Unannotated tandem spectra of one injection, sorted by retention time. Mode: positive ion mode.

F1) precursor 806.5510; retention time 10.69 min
M/Z,rel. int.
226.947,100.00
158.964,42.07
146.980,36.18
200.951,31.32
623.512,19.54
362.926,18.21
668.584,18.05
747.496,18.05
624.514,13.89
806.544,11.93
430.904,11.38
270.972,11.07
184.076,10.91
294.933,9.89
602.509,9.89
748.474,8.64
135.001,8.56
216.926,8.01

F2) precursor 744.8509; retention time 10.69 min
M/Z,rel. int.
200.952,100.00
226.951,45.53
270.979,29.74
135.004,28.74
158.964,24.80
336.937,13.09
184.076,12.51
336.914,12.37
270.950,11.27
404.911,10.33
338.963,10.25
294.927,9.96
474.934,8.00
268.933,7.71
336.880,6.54
271.944,6.40
218.913,6.26
269.977,5.82

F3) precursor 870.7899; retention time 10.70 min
M/Z,rel. int.
226.949,100.00
868.683,19.89
158.963,15.77
430.916,13.32
270.980,12.59
336.926,11.71
200.944,10.87
216.926,10.09
362.927,8.52
352.887,8.13
362.898,7.15
294.923,6.81
326.890,6.51
420.873,5.98
624.494,5.63
135.008,5.24
256.956,4.75
325.209,4.75

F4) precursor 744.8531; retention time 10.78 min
M/Z,rel. int.
200.952,100.00
270.975,40.53
226.953,39.99
336.929,35.99
135.001,24.21
472.895,10.68
404.907,10.23
406.957,10.03
218.924,6.34
268.965,6.15
158.955,5.89
216.907,5.37
447.904,5.18
202.997,4.40
430.902,4.40
722.489,4.34

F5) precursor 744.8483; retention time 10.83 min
M/Z,rel. int.
200.954,100.00
226.951,63.09
270.977,56.69
336.926,38.13
135.003,26.51
404.915,18.38
158.962,17.35
184.069,12.61
216.914,8.73
243.946,7.20
472.912,6.27
430.909,5.78
268.962,5.41
463.175,5.29
382.102,4.68
271.990,4.55
601.461,4.55
123.125,4.37

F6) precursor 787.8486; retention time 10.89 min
M/Z,rel. int.
184.072,100.00
226.951,75.24
158.968,18.41
362.915,17.91
200.950,17.83
784.512,12.81
243.942,11.72
244.976,11.72
185.076,11.35
218.919,11.28
312.044,10.19
294.936,9.97
243.924,9.75
784.477,9.68
216.927,9.46
244.949,8.88
382.850,7.57
184.038,7.14

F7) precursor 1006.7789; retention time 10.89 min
M/Z,rel. int.
226.948,100.00
430.910,31.79
362.919,24.68
294.937,20.09
158.960,17.37
806.578,16.20
566.885,12.07
498.913,11.60
228.266,11.14
869.700,10.98
270.976,10.28
472.903,8.41
298.979,8.02
464.914,7.95
474.949,7.87
406.952,7.56
107.965,7.48
770.847,7.24

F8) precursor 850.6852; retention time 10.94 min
M/Z,rel. int.
850.677,100.00
226.952,28.05
146.982,24.56
597.497,18.77
780.539,18.62
781.565,11.08
362.924,9.48
228.957,6.62
158.946,6.56
781.516,6.51
721.477,6.30
784.485,6.26
308.946,6.10
200.957,6.05
135.002,5.69
430.896,5.38
134.993,5.28
158.963,4.87

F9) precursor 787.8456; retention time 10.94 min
M/Z,rel. int.
184.074,100.00
226.951,74.12
243.945,22.92
158.963,20.14
244.980,10.24
362.911,8.78
244.963,7.99
311.937,7.86
186.074,7.46
645.485,7.40
447.902,7.33
184.032,7.26
226.910,7.00
176.063,6.93
394.892,6.34
430.916,6.34
216.913,6.14
448.940,6.14

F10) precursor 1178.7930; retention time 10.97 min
M/Z,rel. int.
226.950,100.00
362.921,57.71
430.917,37.13
498.904,27.29
702.862,25.20
566.889,24.16
634.890,23.05
770.832,15.28
634.854,13.05
270.977,9.17
298.024,7.98
462.890,7.98
226.909,7.60
352.900,7.39
705.965,7.39
838.796,7.09
336.923,6.93
507.867,6.86

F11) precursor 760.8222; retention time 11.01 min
M/Z,rel. int.
184.073,100.00
226.949,57.71
216.921,17.55
352.895,11.25
158.960,9.98
185.080,9.38
270.977,7.34
135.001,7.18
200.954,6.81
218.918,4.67
621.472,4.64
362.911,4.27
420.865,3.87
164.009,3.60
185.050,3.37
294.938,3.17
354.893,3.07
430.915,2.67

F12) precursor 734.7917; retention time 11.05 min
M/Z,rel. int.
226.951,100.00
158.964,17.66
362.922,15.89
294.945,8.42
226.893,7.38
200.949,7.14
266.925,6.23
430.906,5.90
362.872,5.47
122.986,5.24
134.013,5.24
159.972,5.00
270.967,4.90
256.964,4.71
135.004,4.62
458.942,4.52
460.870,4.47
134.992,4.09

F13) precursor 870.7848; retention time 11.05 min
M/Z,rel. int.
226.950,100.00
158.954,27.29
362.930,26.90
430.901,21.37
226.897,15.05
270.976,13.84
566.883,13.45
806.569,12.32
294.940,11.65
294.922,8.19
532.977,8.12
394.861,7.79
623.495,7.32
200.939,6.92
747.485,6.79
363.929,6.32
256.899,5.99
868.669,5.59

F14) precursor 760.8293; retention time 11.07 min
M/Z,rel. int.
184.073,100.00
226.949,39.89
216.920,15.11
185.077,10.12
158.967,8.01
226.912,7.57
200.952,6.87
164.013,6.13
294.936,6.09
354.897,5.80
336.932,5.76
362.927,5.14
621.459,4.73
352.900,4.65
422.932,4.17
313.259,4.06
184.007,3.84
200.927,3.47

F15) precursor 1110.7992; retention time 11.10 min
M/Z,rel. int.
430.912,100.00
226.953,92.09
566.885,46.39
362.924,45.92
498.898,34.99
702.868,17.53
294.935,17.20
158.964,16.99
634.900,13.09
838.841,12.82
270.979,10.93
634.854,9.91
200.955,9.64
770.824,8.97
702.802,7.68
635.874,7.21
634.791,6.88
568.936,6.81

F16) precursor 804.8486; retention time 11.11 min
M/Z,rel. int.
226.950,100.00
362.918,30.27
430.915,22.92
158.965,18.96
294.933,16.19
747.484,13.17
146.983,11.13
270.979,10.47
227.961,10.05
623.510,9.33
566.886,7.70
184.065,6.80
619.477,6.62
158.945,6.50
260.953,6.26
396.928,5.83
243.939,5.65
623.464,5.36

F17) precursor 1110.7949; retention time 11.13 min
M/Z,rel. int.
430.913,100.00
226.951,98.24
362.925,53.37
566.894,45.78
498.891,37.67
702.860,23.33
634.877,19.59
294.934,16.31
228.958,10.11
556.864,8.85
634.798,8.47
363.931,8.40
431.907,8.22
567.893,8.09
499.894,8.03
906.834,7.84
298.027,6.95
568.868,6.57

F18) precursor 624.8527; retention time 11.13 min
M/Z,rel. int.
622.030,100.00
226.949,34.20
216.917,19.70
540.011,17.38
623.021,14.01
621.921,9.95
158.968,9.64
477.977,9.06
476.002,7.90
393.970,6.48
540.989,6.16
218.913,6.06
558.012,5.80
421.202,5.48
411.995,5.43
245.932,4.85
350.991,4.53
287.967,4.48

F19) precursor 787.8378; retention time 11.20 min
M/Z,rel. int.
226.950,100.00
184.072,97.71
158.967,21.35
362.922,15.21
164.008,14.92
312.033,14.69
243.937,13.93
200.954,12.72
336.914,10.52
645.471,10.37
784.486,8.48
226.868,8.40
785.514,8.40
310.930,7.72
270.973,7.34
650.997,7.12
244.956,6.89
176.974,6.74

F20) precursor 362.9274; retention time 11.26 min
M/Z,rel. int.
158.965,100.00
226.951,24.15
361.130,13.53
158.931,7.33
162.041,5.62

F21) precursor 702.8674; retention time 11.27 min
M/Z,rel. int.
226.952,100.00
158.965,26.78
362.926,10.58
294.942,6.28
227.950,4.82
430.918,2.23
184.074,2.10

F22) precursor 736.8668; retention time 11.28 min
M/Z,rel. int.
226.950,100.00
430.913,22.42
158.962,21.24
362.921,19.27
200.957,11.76
498.908,10.67
294.937,9.38
270.968,7.68
336.929,7.57
228.960,6.70
176.061,5.00
393.878,4.95
256.909,4.69
599.483,4.53
338.939,4.38
271.975,4.33
395.041,4.28
216.927,4.23

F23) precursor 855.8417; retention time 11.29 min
M/Z,rel. int.
226.950,100.00
312.026,23.60
243.937,17.35
362.933,17.35
270.979,13.90
176.062,13.32
430.908,12.66
158.966,11.84
200.951,11.27
312.988,10.77
244.981,10.36
158.948,10.03
515.885,9.70
380.943,9.21
294.885,8.06
135.002,7.98
852.715,7.98
851.677,7.89

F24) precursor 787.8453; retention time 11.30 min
M/Z,rel. int.
226.951,100.00
184.073,47.90
243.932,27.59
176.066,15.99
158.967,15.64
784.498,12.57
226.919,11.18
270.975,11.18
430.914,10.13
451.009,8.03
312.039,7.19
645.499,5.94
362.904,5.80
362.939,5.80
311.926,5.65
623.444,5.65
268.943,5.45
312.008,5.17

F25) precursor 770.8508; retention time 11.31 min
M/Z,rel. int.
226.951,100.00
158.965,19.64
362.924,11.89
294.940,6.92
430.909,4.36
227.955,2.87
184.071,2.69

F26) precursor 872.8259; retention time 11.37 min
M/Z,rel. int.
226.953,100.00
362.924,25.81
294.937,15.42
158.966,14.54
430.907,14.39
806.553,11.72
270.977,9.88
566.874,8.91
802.544,7.78
294.906,6.86
498.887,6.04
807.592,5.84
324.944,5.79
466.912,5.58
806.488,5.53
803.478,5.02
420.882,4.71
747.505,4.66

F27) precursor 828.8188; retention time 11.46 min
M/Z,rel. int.
226.949,100.00
270.974,32.67
362.923,23.40
146.986,15.19
218.917,15.03
430.881,12.27
352.888,10.88
216.928,10.24
216.904,9.75
271.969,8.04
135.005,7.80
158.978,7.39
490.855,7.31
200.938,6.99
241.082,6.99
420.860,6.99
211.036,6.74
782.535,6.01

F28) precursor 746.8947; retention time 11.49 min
M/Z,rel. int.
270.981,100.00
200.951,79.39
226.950,59.62
135.002,41.77
158.964,18.03
336.924,15.52
270.941,13.79
269.999,12.70
362.931,12.23
404.898,11.13
406.936,9.80
268.920,8.70
676.596,8.70
540.894,7.92
336.872,7.68
338.959,7.06
274.980,6.51
430.916,6.35

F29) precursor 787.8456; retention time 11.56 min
M/Z,rel. int.
226.950,100.00
184.073,56.01
158.965,17.81
294.937,15.20
243.939,14.78
175.037,10.04
184.043,9.28
362.885,9.01
176.999,8.60
430.912,8.25
312.046,7.98
362.919,7.70
134.999,6.95
447.901,6.95
200.951,6.74
216.951,6.46
216.921,6.40
311.919,6.19

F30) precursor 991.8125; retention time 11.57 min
M/Z,rel. int.
226.951,100.00
362.912,22.92
430.906,16.76
243.943,14.99
447.904,13.79
294.931,10.39
227.955,10.31
158.958,10.09
448.933,10.02
610.931,8.16
380.905,8.09
498.901,7.57
670.612,7.57
852.696,7.42
702.837,6.68
312.013,6.53
270.966,6.45
515.899,6.30

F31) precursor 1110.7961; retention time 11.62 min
M/Z,rel. int.
226.952,100.00
430.911,97.56
362.925,59.72
498.897,42.19
566.888,32.06
294.938,23.28
634.850,15.50
270.978,11.25
702.878,11.12
780.548,9.94
770.829,8.89
158.969,8.63
702.827,8.57
498.845,8.17
200.957,8.04
974.811,7.52
634.807,6.87
447.906,6.54

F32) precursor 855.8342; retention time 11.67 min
M/Z,rel. int.
226.949,100.00
243.942,20.48
158.961,19.58
362.919,15.49
430.912,15.34
447.906,14.06
379.921,10.66
379.893,10.05
176.064,9.45
312.040,9.45
311.938,9.14
270.977,9.00
785.504,8.69
244.983,8.62
185.984,8.09
336.924,7.93
174.940,7.71
852.718,7.71

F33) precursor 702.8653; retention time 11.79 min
M/Z,rel. int.
226.951,100.00
158.965,34.84
294.938,11.24
430.912,5.47
362.921,5.04
227.953,3.85

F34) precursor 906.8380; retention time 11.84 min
M/Z,rel. int.
226.952,100.00
362.926,44.04
430.916,27.22
294.942,15.03
158.963,9.30
498.897,8.15
227.959,5.69
228.956,3.25
566.900,2.58
498.817,2.34
430.799,2.32
363.941,2.15
364.931,2.07

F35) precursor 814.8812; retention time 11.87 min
M/Z,rel. int.
270.971,100.00
226.950,68.31
135.003,37.28
200.952,26.95
158.966,22.20
362.921,18.15
406.950,17.31
406.923,15.77
336.926,14.32
271.984,10.49
268.934,10.19
474.937,10.11
404.897,10.03
447.912,8.96
430.928,8.50
338.964,8.42
608.881,8.04
472.886,6.66

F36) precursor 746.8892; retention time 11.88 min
M/Z,rel. int.
270.975,100.00
226.951,94.92
200.952,71.04
135.001,60.16
158.946,17.07
158.965,15.55
184.080,13.01
271.972,11.82
406.941,11.11
336.923,11.03
472.909,10.87
338.955,9.44
202.986,9.05
430.901,8.09
404.969,7.62
268.992,7.22
134.009,7.06
201.940,7.06

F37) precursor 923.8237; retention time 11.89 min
M/Z,rel. int.
226.951,100.00
362.924,31.30
430.916,29.88
270.975,20.07
158.966,18.82
312.041,17.75
379.917,15.86
243.943,14.87
447.910,14.21
200.948,12.47
294.938,11.72
311.927,10.08
515.872,9.99
176.069,9.17
310.993,8.84
542.931,7.68
784.440,7.60
429.942,7.10

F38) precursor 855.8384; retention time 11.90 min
M/Z,rel. int.
226.950,100.00
243.938,28.08
158.961,28.00
430.904,19.18
294.940,18.93
270.979,17.74
176.069,14.32
362.925,14.16
200.950,12.96
311.006,12.89
135.003,11.69
447.899,11.06
474.932,10.66
226.891,10.34
362.885,8.67
336.933,8.59
312.976,8.44
311.923,8.28

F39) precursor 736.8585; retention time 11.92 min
M/Z,rel. int.
226.950,100.00
430.915,13.60
362.921,12.85
294.933,12.70
135.002,6.55
227.954,5.80
326.941,5.65
226.871,5.40
270.978,5.05
566.879,4.35
244.977,4.25
314.992,4.10
243.943,4.00
498.910,3.95
158.960,3.65
270.943,3.60
599.497,3.60
229.995,3.50

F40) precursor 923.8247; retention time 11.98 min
M/Z,rel. int.
226.951,100.00
447.902,28.25
362.924,27.39
243.942,22.56
430.912,15.38
294.933,14.15
311.994,10.13
135.009,8.84
158.967,8.36
312.025,7.98
379.917,6.59
227.958,6.43
498.906,6.32
200.952,6.16
380.004,6.16
634.876,5.79
228.960,5.73
785.475,5.36

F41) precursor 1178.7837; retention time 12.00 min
M/Z,rel. int.
226.952,100.00
430.908,94.92
498.894,52.25
362.919,41.72
566.879,39.53
634.878,34.59
702.868,24.66
770.862,19.32
498.832,12.94
158.959,11.96
294.945,11.40
270.967,10.43
838.854,10.43
432.895,10.19
839.860,9.70
702.809,8.89
567.884,8.65
406.952,8.49

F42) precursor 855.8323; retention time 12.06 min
M/Z,rel. int.
226.949,100.00
158.961,27.81
312.045,24.37
362.923,23.52
243.942,22.30
430.911,20.62
447.900,19.78
294.940,16.78
270.979,15.64
135.002,14.71
498.907,13.33
784.476,13.02
310.930,11.88
311.924,10.19
379.910,9.50
256.963,8.20
244.987,7.59
200.957,7.51

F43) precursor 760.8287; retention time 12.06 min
M/Z,rel. int.
184.073,100.00
226.953,53.66
216.922,18.20
185.080,11.74
218.920,8.90
158.962,8.55
270.975,8.51
621.489,8.26
164.009,7.73
352.896,7.29
362.933,6.15
200.945,5.49
420.890,5.17
336.925,4.95
621.431,4.64
135.008,4.16
294.930,3.78
350.995,3.22

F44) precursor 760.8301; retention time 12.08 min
M/Z,rel. int.
184.073,100.00
226.952,29.98
216.922,10.95
158.963,7.01
200.946,6.90
185.078,6.49
352.886,6.12
621.474,5.67
184.023,3.91
218.918,3.91
336.925,3.79
758.563,3.59
294.936,3.40
313.274,3.22
270.972,2.81
135.004,2.79
362.928,2.77
227.937,2.66

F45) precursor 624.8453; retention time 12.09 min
M/Z,rel. int.
622.027,100.00
226.947,31.35
158.963,23.84
623.036,23.56
216.920,18.47
539.970,14.28
539.998,14.21
200.948,11.74
218.918,11.58
558.020,11.30
477.974,8.44
476.004,7.52
393.968,7.00
621.913,6.37
541.004,5.85
331.959,4.53
475.964,4.10
539.916,4.02

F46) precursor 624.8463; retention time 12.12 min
M/Z,rel. int.
622.026,100.00
226.950,36.28
216.923,30.91
540.001,16.37
623.039,14.75
200.952,12.57
158.961,10.98
218.921,8.11
476.001,6.32
270.981,5.28
352.902,4.89
477.986,4.50
558.008,4.42
393.944,3.99
289.935,3.88
393.974,3.84
247.930,3.57
282.994,3.53

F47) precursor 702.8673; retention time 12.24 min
M/Z,rel. int.
226.951,100.00
158.963,24.69
184.073,21.01
362.926,11.65
430.913,6.65
227.956,4.39
294.939,3.09

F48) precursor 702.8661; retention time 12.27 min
M/Z,rel. int.
226.952,100.00
184.074,33.33
158.964,25.44
362.926,13.89
294.939,4.54
227.955,4.41
430.915,3.84
430.889,2.50
185.072,2.06

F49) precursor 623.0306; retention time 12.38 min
M/Z,rel. int.
540.005,100.00
623.034,88.10
477.991,31.95
558.023,23.08
393.973,19.83
475.990,18.64
455.983,16.95
413.978,13.23
415.972,12.92
353.961,11.36
331.952,9.85
395.969,8.46
541.008,8.46
457.984,8.10
351.949,7.16
267.940,6.87
391.969,6.82
478.996,6.56

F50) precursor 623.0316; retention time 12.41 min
M/Z,rel. int.
540.008,100.00
623.030,92.73
558.016,43.75
477.989,41.84
393.971,27.33
455.986,25.09
475.990,21.68
413.978,16.66
289.942,13.88
415.969,13.05
331.953,11.36
541.015,10.05
351.959,9.60
352.941,7.23
353.952,6.74
477.921,6.74
287.944,6.29
373.971,5.84

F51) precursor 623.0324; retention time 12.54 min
M/Z,rel. int.
540.006,100.00
623.032,88.59
477.987,38.84
558.015,29.89
393.969,25.41
475.993,23.87
455.991,18.16
413.974,18.00
415.972,15.95
541.005,13.13
331.953,12.95
353.957,8.29
457.986,8.25
351.958,8.04
478.987,6.98
289.942,6.66
391.975,5.91
287.947,5.89

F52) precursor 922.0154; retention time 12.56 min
M/Z,rel. int.
922.017,100.00
301.140,19.73
791.688,6.88
602.313,6.74
288.888,6.46
302.148,6.03
739.953,5.89
796.266,5.89
904.657,5.61
622.044,5.47
762.602,5.25
296.924,5.04
557.905,4.75

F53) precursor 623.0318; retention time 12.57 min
M/Z,rel. int.
623.034,100.00
540.005,93.28
477.987,34.08
558.017,33.54
475.991,24.98
455.983,22.10
393.968,17.29
415.968,14.72
541.007,13.63
413.975,12.56
331.954,10.95
457.982,8.34
289.946,7.61
351.957,7.17
478.983,5.56
269.934,4.66
352.950,4.50
329.955,4.35

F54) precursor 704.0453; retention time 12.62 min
M/Z,rel. int.
644.006,100.00
184.074,19.07
643.920,14.38
645.010,9.56
643.873,8.71
646.012,7.26
175.045,7.06
185.077,6.34
622.038,4.62
575.414,4.55
560.315,4.42

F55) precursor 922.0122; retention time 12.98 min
M/Z,rel. int.
922.019,100.00
622.025,6.72
790.014,5.84
453.954,4.59
677.974,3.42
900.144,2.72
506.947,2.53
919.672,2.46

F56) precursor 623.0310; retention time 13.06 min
M/Z,rel. int.
540.008,100.00
623.031,92.72
477.989,38.33
558.015,33.15
475.994,24.76
393.970,23.32
455.989,22.82
413.973,16.87
415.972,15.00
331.952,11.34
289.946,10.75
541.014,10.43
457.982,7.78
351.962,7.61
373.963,5.59
287.948,5.30
478.985,5.18
353.955,4.90

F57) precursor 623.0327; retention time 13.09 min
M/Z,rel. int.
540.006,100.00
623.033,93.73
477.988,44.27
558.014,41.85
393.968,24.98
475.994,24.79
455.987,22.63
413.980,20.03
415.971,15.81
541.008,14.10
331.954,13.73
351.958,10.22
289.943,7.94
457.976,6.46
309.953,5.70
125.991,5.63
353.954,5.31
287.945,4.81

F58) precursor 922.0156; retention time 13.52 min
M/Z,rel. int.
922.014,100.00
677.976,4.14
789.993,3.89
644.016,2.60
453.945,2.52
430.947,2.22
301.138,2.03
677.917,1.84

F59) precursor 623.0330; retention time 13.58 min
M/Z,rel. int.
540.005,100.00
623.033,87.84
477.990,37.58
558.017,33.08
393.969,24.66
475.995,22.16
455.988,18.66
413.978,16.29
415.970,14.01
541.008,12.17
331.953,11.20
351.959,9.34
289.946,7.99
457.982,7.19
395.969,5.73
353.949,5.66
269.936,5.61
478.983,5.34

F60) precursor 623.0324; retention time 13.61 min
M/Z,rel. int.
540.007,100.00
623.032,94.01
477.991,39.54
558.016,33.15
393.968,27.86
475.993,27.29
455.986,24.42
413.978,16.92
415.972,15.90
331.953,13.99
541.010,11.10
351.960,8.16
289.943,6.85
457.989,5.80
353.954,5.17
287.948,5.12
333.951,4.94
291.934,4.86

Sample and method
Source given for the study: animalia
Instrument: maXis
Preparation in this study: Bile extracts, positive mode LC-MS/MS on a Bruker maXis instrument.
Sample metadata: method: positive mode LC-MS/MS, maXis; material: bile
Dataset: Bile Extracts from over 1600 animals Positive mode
